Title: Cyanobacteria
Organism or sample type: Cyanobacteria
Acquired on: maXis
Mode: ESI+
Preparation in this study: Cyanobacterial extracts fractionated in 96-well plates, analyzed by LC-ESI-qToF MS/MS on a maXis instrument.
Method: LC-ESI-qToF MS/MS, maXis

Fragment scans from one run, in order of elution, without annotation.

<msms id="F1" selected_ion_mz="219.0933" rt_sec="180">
<Mz>46.0625 90.0280 97.0277 123.0119 126.0370 134.9575 135.0387 138.0132 140.0726 152.9645 157.0490 159.0031 162.9425 164.0802 169.0610 174.0454 174.0795 177.0359 177.0570 179.0676 185.0997 187.0573 190.1248 191.1024 192.9669 197.1310 198.0711 217.0609</Mz>
<abundance>47 64 49 59 51 100 54 43 44 45 46 44 52 47 44 57 47 48 55 98 47 52 47 53 48 54 46 70</abundance>
</msms>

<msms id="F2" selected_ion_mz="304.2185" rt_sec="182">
<Mz>105.0692 133.1237 134.0967 135.0988 140.0665 151.0341 152.9826 161.1337 169.0146 171.1377 195.1145 200.1046 205.0536 213.1030 217.0700 223.1381 228.0949 229.1241 244.0906 245.0493 246.0973 252.1194 255.0894 283.0872 287.1049 289.1902 302.1088 302.2441</Mz>
<abundance>20 20 100 44 32 26 17 25 20 30 16 18 20 18 17 17 24 19 32 18 22 17 18 17 18 17 18 21</abundance>
</msms>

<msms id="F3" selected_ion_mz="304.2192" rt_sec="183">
<Mz>83.0202 101.0068 105.0713 106.0758 109.1003 134.0533 134.0957 135.0980 140.0672 153.0764 159.0774 163.0751 172.0977 191.0644 202.1033 202.1259 210.0259 214.9261 217.0785 221.0798 224.1286 231.1263 233.0640 236.1553 238.1200 279.0898 286.0726 302.2155</Mz>
<abundance>22 18 56 18 21 22 100 25 19 18 27 18 19 20 18 20 19 22 22 20 37 22 20 19 18 19 20 46</abundance>
</msms>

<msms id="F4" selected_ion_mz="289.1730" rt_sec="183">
<Mz>109.0670 133.1078 159.0352 160.9950 165.1301 171.0340 172.1134 173.0940 174.0984 175.1540 178.9935 185.0813 187.0306 194.0833 207.0739 209.0851 211.0956 221.1261 228.0923 229.1621 233.1161 253.7877 259.1814 271.1651 272.1803 280.0716 287.1343 287.1735</Mz>
<abundance>30 30 30 28 30 30 28 52 45 32 33 33 28 28 38 43 62 28 36 48 100 30 28 38 28 31 28 52</abundance>
</msms>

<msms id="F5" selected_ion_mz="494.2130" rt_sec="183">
<Mz>105.0349 111.0423 114.1362 136.0587 145.1008 155.0875 160.0770 184.0699 222.1346 237.0462 243.0534 257.1187 275.0545 280.1716 285.0400 326.0430 338.9631 341.2389 373.1186 377.1162 385.4723 387.1466 421.1916 430.0900 449.1397 462.2301 491.2999 492.2293</Mz>
<abundance>75 68 80 64 64 64 80 68 75 83 71 83 75 69 71 68 80 68 66 68 68 66 95 73 83 75 81 100</abundance>
</msms>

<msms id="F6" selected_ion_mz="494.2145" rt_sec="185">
<Mz>132.0901 141.1504 158.1237 174.0195 215.0661 220.1071 226.1567 244.0908 257.1250 268.0616 292.9335 294.0895 298.0829 327.0679 358.0880 358.1617 359.0815 384.6792 392.4672 422.1682 425.1999 431.1554 451.1200 461.2803 477.1633 491.1380 492.1751 492.2899</Mz>
<abundance>67 66 63 67 66 73 70 66 66 64 61 66 69 70 66 69 66 67 81 80 67 64 61 61 79 64 100 80</abundance>
</msms>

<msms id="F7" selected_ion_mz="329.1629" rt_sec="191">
<Mz>95.0870 105.0880 117.0056 123.0763 134.0971 144.0813 168.0331 173.0496 188.1047 191.1195 202.0157 214.1595 221.0811 247.1293 249.1093 250.1337 253.2114 270.2170 273.1862 284.0933 285.1847 285.2855 287.1139 291.1277 291.1976 309.2092 327.1519 327.1964</Mz>
<abundance>22 26 22 32 39 26 31 25 23 24 22 23 23 21 32 31 25 21 27 24 33 22 22 21 32 39 100 35</abundance>
</msms>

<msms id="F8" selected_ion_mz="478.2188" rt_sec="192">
<Mz>136.1215 180.0070 212.1109 231.1658 268.9882 275.1174 280.1018 292.1203 308.1671 325.1417 353.1399 359.0291 359.2061 375.1593 393.1265 398.1623 403.1183 405.1310 411.0940 425.2037 426.2121 431.1352 442.2362 443.2193 444.2293 461.2125 475.2361 476.2524</Mz>
<abundance>43 43 40 40 41 41 41 45 47 40 39 41 43 46 42 47 42 71 48 46 51 47 42 100 57 63 40 52</abundance>
</msms>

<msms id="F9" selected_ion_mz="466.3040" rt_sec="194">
<Mz>105.0702 149.0979 156.0647 158.0828 171.1186 183.1136 187.1514 197.1331 199.1489 200.1499 209.1288 213.1643 225.1640 227.1408 227.1798 229.1591 293.2273 295.2398 319.2397 320.2482 337.2513 338.2575 412.2853 413.2890 430.2953 431.2990 432.3004 448.3051</Mz>
<abundance>7 5 6 7 6 7 7 6 9 6 5 8 8 6 10 8 5 5 11 7 39 14 100 43 84 34 7 19</abundance>
</msms>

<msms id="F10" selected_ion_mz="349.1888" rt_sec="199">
<Mz>97.9969 109.1002 124.0719 131.0855 138.0650 143.0700 144.9762 161.0591 173.1306 187.0686 187.1149 194.9688 203.9125 219.1102 227.1013 259.1265 263.1635 264.1234 270.0696 273.1432 287.1694 301.1450 303.1580 317.1742 333.1710 347.1310 347.1817 347.2545</Mz>
<abundance>24 25 29 27 30 23 27 24 26 27 23 25 24 27 23 27 23 29 25 23 31 23 23 25 29 28 100 24</abundance>
</msms>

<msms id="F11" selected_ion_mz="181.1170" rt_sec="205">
<Mz>94.0706 97.9673 101.0028 105.0742 107.0857 109.0606 111.0778 117.0744 120.9480 121.1169 123.0383 123.1159 124.0386 125.0960 135.1167 136.9632 138.0953 139.0737 139.1147 140.9991 141.9555 145.1067 156.0605 157.0243 158.0486 163.1091</Mz>
<abundance>15 21 63 19 13 15 19 18 15 21 16 18 21 16 29 17 15 34 15 17 19 12 16 16 21 100</abundance>
</msms>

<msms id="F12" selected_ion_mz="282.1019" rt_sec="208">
<Mz>101.0039 118.0714 145.0719 151.0684 156.1799 173.0938 173.1383 179.0546 181.1273 190.0914 195.0659 199.1618 203.1052 204.1081 205.1185 213.8592 221.1149 222.0454 231.0504 238.1290 241.0743 246.8661 255.0481 262.1407 265.1819 265.2500 266.8961 280.1989</Mz>
<abundance>3 3 2 3 3 3 3 4 3 2 3 3 100 22 5 3 8 3 3 2 3 3 3 3 3 3 3 4</abundance>
</msms>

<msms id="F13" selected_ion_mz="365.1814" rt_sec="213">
<Mz>93.0387 98.9745 136.0539 141.1361 151.0733 163.0825 181.1273 195.0971 205.0840 207.0978 208.0993 227.0500 230.1527 244.0315 246.1098 247.1307 256.1204 259.1340 261.1448 286.3146 297.0698 317.1345 319.1538 320.1566 350.2805 362.2023 363.1815 363.2188</Mz>
<abundance>10 9 10 10 10 11 11 9 29 100 13 10 10 9 9 9 10 14 22 20 12 13 15 14 9 16 18 17</abundance>
</msms>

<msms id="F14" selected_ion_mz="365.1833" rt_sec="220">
<Mz>105.0714 118.0378 135.0428 152.0803 164.0769 166.0595 187.0727 195.0954 204.1111 205.0811 205.1226 206.1273 207.0988 208.1035 219.0943 220.9343 237.0732 261.1461 262.1485 279.1241 283.9080 301.1401 302.1328 319.1502 320.1505 326.6714 331.1879 363.2102</Mz>
<abundance>2 3 3 3 2 2 3 3 3 8 5 2 100 12 5 3 2 14 3 2 2 3 2 17 4 2 10 3</abundance>
</msms>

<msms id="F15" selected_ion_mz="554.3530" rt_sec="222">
<Mz>130.0838 130.9647 160.1373 160.9873 181.0105 234.1407 236.1484 237.1496 272.1440 281.0549 283.1443 304.1841 315.1485 318.1883 318.9797 347.2436 356.2034 408.2713 426.2824 434.2937 438.2825 452.8887 508.3297 518.3457 520.3645 536.1971 536.3527 537.3625</Mz>
<abundance>7 10 9 8 9 7 100 16 8 7 8 12 10 10 8 7 10 10 10 8 11 7 9 14 29 7 64 13</abundance>
</msms>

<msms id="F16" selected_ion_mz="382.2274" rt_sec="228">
<Mz>99.0539 109.1003 113.0649 129.0743 137.0915 153.9939 177.1079 191.0699 193.0504 200.0599 203.1800 207.1399 245.0840 246.1695 286.1871 301.9893 303.1526 304.2224 318.2396 326.9026 333.1725 344.1461 362.2407 367.2214 369.2036 379.1859 379.2460 380.2438</Mz>
<abundance>12 12 13 13 12 12 12 12 12 13 14 12 19 14 12 19 12 13 28 12 18 12 12 14 14 14 100 56</abundance>
</msms>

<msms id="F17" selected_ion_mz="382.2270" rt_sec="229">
<Mz>131.0945 137.9760 148.0733 149.0861 173.1299 176.1031 189.1240 197.2095 208.1059 217.0789 233.0820 259.1715 264.0164 275.0542 275.2424 276.1919 279.1195 281.0849 286.1531 288.2263 295.1519 318.2428 334.2775 358.2445 365.1426 367.2220 379.2440 380.2523</Mz>
<abundance>17 20 25 20 20 27 18 19 19 18 17 21 24 17 19 17 17 19 20 31 18 63 17 17 18 20 100 81</abundance>
</msms>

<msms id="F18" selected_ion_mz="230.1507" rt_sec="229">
<Mz>98.0579 98.0717 98.0872 100.9325 101.0687 135.0829 161.1312 170.0643 171.0625 171.1140 178.9161 187.9843 192.0780 198.1078</Mz>
<abundance>100 72 33 32 40 33 43 32 38 34 36 30 42 32</abundance>
</msms>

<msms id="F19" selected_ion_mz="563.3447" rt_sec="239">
<Mz>140.0742 163.1208 183.0909 192.0147 202.0401 203.0532 204.0382 220.0481 233.0153 276.1218 305.1033 320.1434 355.9542 358.2222 389.2289 402.8827 427.2300 434.1696 457.2581 465.2046 473.2822 481.7920 503.2095 513.2420 527.3391 545.7292 547.3392 560.3452</Mz>
<abundance>21 18 57 21 100 15 24 22 18 22 23 16 15 19 19 18 16 16 22 21 16 18 17 16 16 22 26 35</abundance>
</msms>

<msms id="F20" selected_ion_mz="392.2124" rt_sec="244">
<Mz>105.0682 137.0453 140.0230 161.0963 178.1264 180.0869 185.1002 199.1470 204.1108 207.0980 221.1162 227.1433 232.1138 233.1171 235.1316 239.1017 240.1082 287.1633 319.1648 343.1551 345.1675 355.2523 366.1350 374.2157 375.2177 376.2111 389.2053 390.2281</Mz>
<abundance>42 48 34 100 35 32 59 30 29 46 47 42 49 30 34 41 46 41 30 31 62 29 30 44 59 31 38 39</abundance>
</msms>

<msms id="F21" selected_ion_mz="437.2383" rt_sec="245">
<Mz>150.1185 156.0383 240.0527 241.1086 255.1819 287.0294 299.1501 302.1601 309.1333 310.1711 311.1089 311.1420 313.1659 319.1835 320.1892 349.2009 350.2050 351.1760 351.2106 352.1903 364.1838 367.2101 388.6519 391.2078 392.2102 419.2408 420.2607 435.2341</Mz>
<abundance>18 16 18 24 15 18 24 16 29 64 16 31 18 26 17 31 56 32 18 25 16 22 19 100 26 45 19 34</abundance>
</msms>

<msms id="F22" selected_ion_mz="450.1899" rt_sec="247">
<Mz>119.0444 132.9927 179.0701 219.0977 220.1024 227.0468 233.1160 236.0936 247.1004 251.0861 259.1274 272.1436 273.1135 273.1509 283.1267 291.1175 295.1686 297.1077 313.1337 317.1291 338.1534 345.1672 355.9459 364.0687 382.2428 387.2087 403.1746 415.2086</Mz>
<abundance>38 38 81 60 40 41 37 38 38 62 58 65 36 37 35 75 37 35 54 39 38 42 39 37 51 50 59 100</abundance>
</msms>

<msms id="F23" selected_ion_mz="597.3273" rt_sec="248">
<Mz>103.0633 105.0688 183.1176 202.0520 204.0441 205.0393 219.0745 242.9227 286.1024 304.1718 331.1514 361.9456 371.1483 436.0953 448.2030 459.1576 460.2715 468.2569 469.7181 470.1754 485.2557 511.1066 570.1604 575.2141 579.3420 580.2758 580.3256 588.3201</Mz>
<abundance>71 53 53 59 57 58 58 58 53 50 53 50 53 49 51 51 51 55 72 51 54 54 50 54 100 59 97 58</abundance>
</msms>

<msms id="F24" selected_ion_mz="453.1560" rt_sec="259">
<Mz>95.0517 109.0687 111.0440 116.9987 120.0802 128.0492 142.0690 162.0644 164.0749 177.0834 179.1425 187.0381 199.0778 200.0458 201.0385 218.0576 221.1501 222.1582 223.1614 286.9677 345.1646 368.1588 435.0975 438.2044 438.6629 440.2150 450.2013 451.2190</Mz>
<abundance>19 20 19 20 22 24 20 21 37 22 24 26 22 28 31 100 19 55 41 20 22 30 20 24 20 32 26 22</abundance>
</msms>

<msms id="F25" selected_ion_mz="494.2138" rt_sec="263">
<Mz>105.0693 175.0498 189.0333 209.0773 229.0725 235.0608 255.2256 258.0923 261.1486 278.1985 280.1840 315.0347 317.1295 322.9155 358.8542 380.0389 402.8531 407.1671 407.1953 413.0844 419.0932 420.1655 431.0385 431.2079 433.1651 435.6957 437.0887 492.2143</Mz>
<abundance>24 16 19 16 18 16 16 17 20 20 22 16 19 16 20 17 16 17 16 17 17 16 22 23 16 17 17 100</abundance>
</msms>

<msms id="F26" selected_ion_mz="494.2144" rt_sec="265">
<Mz>107.9656 113.9700 143.1409 199.1058 205.0959 222.1308 236.1483 248.8929 288.0882 291.1265 310.9428 311.0621 322.0968 375.3929 380.6830 393.8867 400.1449 417.1719 418.1441 426.2622 436.1901 442.2050 459.9845 461.6636 463.4659 471.7424 476.2100 492.2109</Mz>
<abundance>71 65 62 73 67 70 62 86 64 62 67 68 83 64 70 64 71 70 73 65 65 71 65 65 64 73 80 100</abundance>
</msms>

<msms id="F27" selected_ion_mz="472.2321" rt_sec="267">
<Mz>117.8962 121.1033 135.0482 162.0612 171.0232 183.0070 189.1648 190.1324 198.0305 216.0407 230.9987 232.0375 277.0314 324.3696 327.0025 329.1476 331.1729 339.1492 354.2393 406.1962 422.2083 425.2374 438.1999 440.2187 441.2241 442.2233 443.2217 453.2566</Mz>
<abundance>7 8 9 9 8 9 12 7 10 10 8 7 7 8 7 7 9 7 11 11 11 8 8 100 41 35 15 7</abundance>
</msms>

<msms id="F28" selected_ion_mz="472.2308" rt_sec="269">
<Mz>107.0453 112.0679 123.1157 135.0651 139.1097 162.0519 163.0411 181.0020 198.0297 199.0143 216.0396 217.0206 218.0379 234.0513 249.1477 328.9381 330.1033 368.2137 379.1085 416.0269 422.2076 423.2089 424.2042 438.2067 440.2204 441.2213 442.2182 444.2042</Mz>
<abundance>5 4 8 5 4 6 7 6 6 6 11 7 5 6 5 5 6 6 5 4 12 5 6 5 100 29 40 6</abundance>
</msms>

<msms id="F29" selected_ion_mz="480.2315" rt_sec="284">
<Mz>129.0694 130.0867 186.0813 186.1410 200.8935 201.0543 206.0836 237.0860 237.9167 242.1041 246.0252 254.9301 278.8996 278.9594 296.1439 333.1353 364.1981 371.1096 379.0425 381.8844 393.3896 397.0577 403.1050 424.4810 450.0459 454.8257 467.1803 478.2316</Mz>
<abundance>25 20 20 23 23 20 21 19 23 19 21 21 23 20 21 20 24 22 29 21 21 28 21 21 21 20 22 100</abundance>
</msms>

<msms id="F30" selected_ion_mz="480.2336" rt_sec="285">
<Mz>165.0940 182.0095 184.0722 219.0273 278.2054 280.1576 288.9203 314.1030 335.1947 344.1859 352.9107 359.2468 363.6591 376.8564 378.2139 384.3584 392.2142 400.1534 409.2385 428.1635 433.2152 434.1188 442.2642 446.2959 463.2395 478.2319 478.2832 478.3429</Mz>
<abundance>18 19 11 12 13 12 16 18 12 12 12 11 14 13 12 14 15 13 14 13 13 12 12 12 13 100 11 11</abundance>
</msms>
